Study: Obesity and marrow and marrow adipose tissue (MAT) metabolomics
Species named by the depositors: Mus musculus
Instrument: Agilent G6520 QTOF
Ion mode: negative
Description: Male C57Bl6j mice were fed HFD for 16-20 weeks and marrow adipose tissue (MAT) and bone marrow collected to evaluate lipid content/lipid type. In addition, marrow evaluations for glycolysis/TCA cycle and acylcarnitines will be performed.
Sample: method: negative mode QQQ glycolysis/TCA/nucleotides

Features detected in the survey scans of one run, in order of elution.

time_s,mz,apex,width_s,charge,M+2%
719,374.148,8.9e2,25,-,-
719,318.074,8.5e2,20,-,-
719,319.090,8.1e2,13,-,-
719,325.184,7.8e2,16,-,-
720,313.912,1.1e3,45,-,-
721,515.283,1.4e3,5,-,-
721,257.929,1.2e3,22,-,-
721,530.298,9.9e2,11,-,-
721,474.245,9.4e2,20,-,-
721,473.260,8.4e2,14,-,-
723,201.805,8.2e2,69,-,-
724,335.909,1.1e3,31,-,-
724,473.266,1.0e3,6,-,-
724,348.884,8.5e2,6,-,-
725,367.069,1.3e3,48,-,-
725,543.294,9.0e2,25,-,-
725,404.997,7.7e2,46,-,-
726,270.905,1.3e3,10,-,-
726,263.061,1.0e3,28,-,-
726,445.227,9.1e2,18,-,-
726,136.936,9.6e2,30,-,-
727,505.277,7.5e2,6,-,-
728,513.298,1.6e3,88,-,-
728,530.310,1.0e3,11,-,-
728,545.288,8.8e2,16,-,-
729,319.094,8.7e2,26,-,-
730,360.145,1.2e3,83,-,-
730,415.183,9.6e2,21,-,-
730,727.364,8.6e2,127,-,-
731,346.097,1.3e3,22,-,-
731,352.862,8.3e2,62,-,-
732,402.998,1.5e3,16,-,-
732,505.281,8.7e2,9,-,-
733,474.241,1.0e3,7,-,-
733,293.895,9.6e2,83,-,-
734,195.037,1.3e3,7,-,-
734,516.283,1.0e3,43,-,-
734,348.092,9.7e2,14,-,-
734,530.301,8.6e2,6,-,-
735,490.283,1.0e3,18,-,-
735,504.277,9.2e2,19,-,-
735,294.892,8.8e2,99,-,-
735,214.917,8.4e2,32,-,-
736,270.902,1.1e3,13,-,-
736,260.923,8.1e2,50,-,-
738,285.103,9.6e2,71,-,-
738,235.925,9.4e2,37,-,-
738,193.054,9.1e2,9,-,-
738,458.223,8.5e2,35,-,-
738,177.905,8.4e2,29,-,-
739,311.909,1.3e3,5,-,-
739,250.036,1.1e3,6,-,-
739,374.146,8.3e2,9,-,-
740,338.901,9.6e2,69,-,-
740,230.990,7.7e2,32,-,-
741,513.302,1.6e3,5,-,-
741,198.958,1.1e3,51,-,-
742,473.258,1.0e3,19,-,-
742,401.201,8.4e2,30,-,-
743,332.921,1.0e3,120,-,-
743,500.264,7.6e2,4,-,-
744,623.324,1.1e3,42,-,-
744,348.877,1.0e3,11,-,-
744,241.220,7.4e2,18,-,-
745,513.295,1.3e3,5,-,-
745,544.303,7.8e2,8,-,-
746,293.894,1.2e3,33,-,-
746,635.365,1.0e3,14,-,-
746,474.241,9.8e2,8,-,-
746,530.302,9.2e2,8,-,-
746,236.923,7.7e2,40,-,-
747,527.283,1.3e3,116,-,-
747,622.328,1.0e3,56,-,-
747,421.228,9.2e2,57,-,-
747,430.975,8.3e2,11,-,-
747,358.162,8.0e2,22,-,-
748,195.039,1.1e3,18,-,-
748,586.348,9.8e2,79,-,-
749,391.125,8.9e2,38,-,-
749,276.935,7.9e2,21,-,-
750,346.097,1.3e3,59,-,-
750,473.263,8.5e2,8,-,-
750,289.094,8.3e2,20,-,-
751,297.034,8.5e2,17,-,-
751,637.346,7.9e2,37,-,-
751,360.148,7.6e2,8,-,-
752,311.911,1.5e3,100,-,-
752,330.976,1.1e3,13,-,-
752,415.185,9.8e2,32,-,-
752,699.357,8.4e2,21,-,-
753,318.070,9.6e2,5,-,-
753,458.221,8.6e2,7,-,-
753,290.077,7.6e2,12,-,-
753,430.981,7.5e2,9,-,-
753,377.089,7.4e2,24,-,-
754,502.260,1.5e3,189,-,-
754,500.264,1.1e3,22,-,-
754,330.086,8.3e2,40,-,-
754,528.279,7.5e2,16,-,-
755,257.932,1.4e3,22,-,-
755,250.042,1.1e3,8,-,-
756,396.870,1.2e3,77,-,-
757,380.978,9.3e2,39,-,-
757,485.268,7.4e2,19,-,-
758,374.146,8.4e2,34,-,-
759,504.283,1.1e3,38,-,-
759,325.188,7.7e2,15,-,-
759,348.092,7.6e2,6,-,-
760,367.068,1.1e3,38,-,-
760,208.073,1.1e3,46,-,-
760,530.311,1.1e3,27,-,-
760,543.288,1.1e3,35,-,-
760,727.361,8.3e2,17,-,-
760,230.988,7.6e2,27,-,-
760,664.348,7.4e2,34,-,-
761,330.925,1.6e3,21,-,-
762,193.058,9.3e2,38,-,-
762,458.221,7.8e2,8,-,-
763,330.975,1.2e3,14,-,-
763,415.179,1.0e3,13,-,-
763,348.881,1.0e3,51,-,-
763,445.234,1.0e3,9,-,-
763,290.072,8.4e2,25,-,-
763,313.913,8.2e2,24,-,-
764,270.902,1.2e3,13,-,-
764,471.265,9.6e2,9,-,-
764,637.346,8.0e2,8,-,-
764,328.963,7.5e2,35,-,-
765,284.272,1.2e3,11,-,-
765,460.236,9.5e2,18,-,-
765,340.039,9.1e2,73,-,-
765,528.292,8.4e2,22,-,-
765,309.103,8.2e2,14,-,-
766,446.232,8.9e2,8,-,-
766,233.065,8.0e2,10,-,-
767,257.930,1.3e3,44,-,-
767,335.907,1.0e3,40,-,-
768,446.239,1.0e3,106,-,-
768,348.099,8.1e2,17,-,-
769,276.936,7.9e2,47,-,-
769,499.274,7.6e2,29,-,-
771,255.825,1.1e3,55,-,-
771,471.259,1.1e3,18,-,-
771,372.140,9.9e2,87,-,-
771,263.057,8.8e2,11,-,-
772,458.226,9.5e2,21,-,-
773,358.161,1.0e3,18,-,-
773,490.279,9.8e2,29,-,-
773,391.124,7.4e2,38,-,-
773,605.346,7.4e2,14,-,-
774,473.264,1.1e3,38,-,-
774,275.108,8.7e2,15,-,-
774,421.229,8.4e2,19,-,-
775,663.349,1.1e3,76,-,-
775,255.828,1.0e3,12,-,-
775,407.286,8.2e2,19,-,-
775,281.251,8.0e2,43,-,-
775,259.929,7.8e2,9,-,-
776,585.344,1.5e3,11,-,-
776,500.253,9.3e2,15,-,-
776,338.901,8.4e2,14,-,-
777,227.203,8.5e2,49,-,-
777,318.074,8.4e2,4,-,-
778,502.265,1.5e3,13,-,-
778,474.249,1.0e3,33,-,-
778,337.903,1.0e3,124,-,-
778,673.350,9.2e2,65,-,-
778,325.187,8.0e2,17,-,-
779,358.164,1.1e3,15,-,-
779,348.093,8.8e2,5,-,-
779,333.112,8.4e2,34,-,-
779,174.842,7.6e2,11,-,-
780,517.280,1.5e3,53,-,-
780,253.015,1.2e3,7,-,-
780,458.227,1.0e3,33,-,-
780,328.020,9.9e2,12,-,-
780,623.319,8.4e2,20,-,-
780,275.110,8.2e2,20,-,-
780,499.264,7.9e2,14,-,-
781,545.290,9.6e2,30,-,-
781,449.291,7.9e2,19,-,-
782,416.273,7.6e2,38,-,-
783,530.306,1.3e3,48,-,-
783,504.286,1.0e3,7,-,-
783,297.033,9.2e2,41,-,-
783,208.075,8.8e2,25,-,-
783,177.040,8.0e2,29,-,-
784,516.283,1.1e3,37,-,-
784,309.107,9.8e2,22,-,-
785,335.909,9.4e2,23,-,-
785,236.922,8.3e2,25,-,-
786,490.285,9.7e2,6,-,-
787,317.096,1.5e3,71,-,-
787,328.962,7.7e2,47,-,-
787,418.233,7.5e2,32,-,-
788,272.888,1.2e3,86,-,-
788,473.261,1.1e3,22,-,-
790,389.123,1.5e3,9,-,-
790,259.925,1.0e3,78,-,-
790,460.237,8.8e2,36,-,-
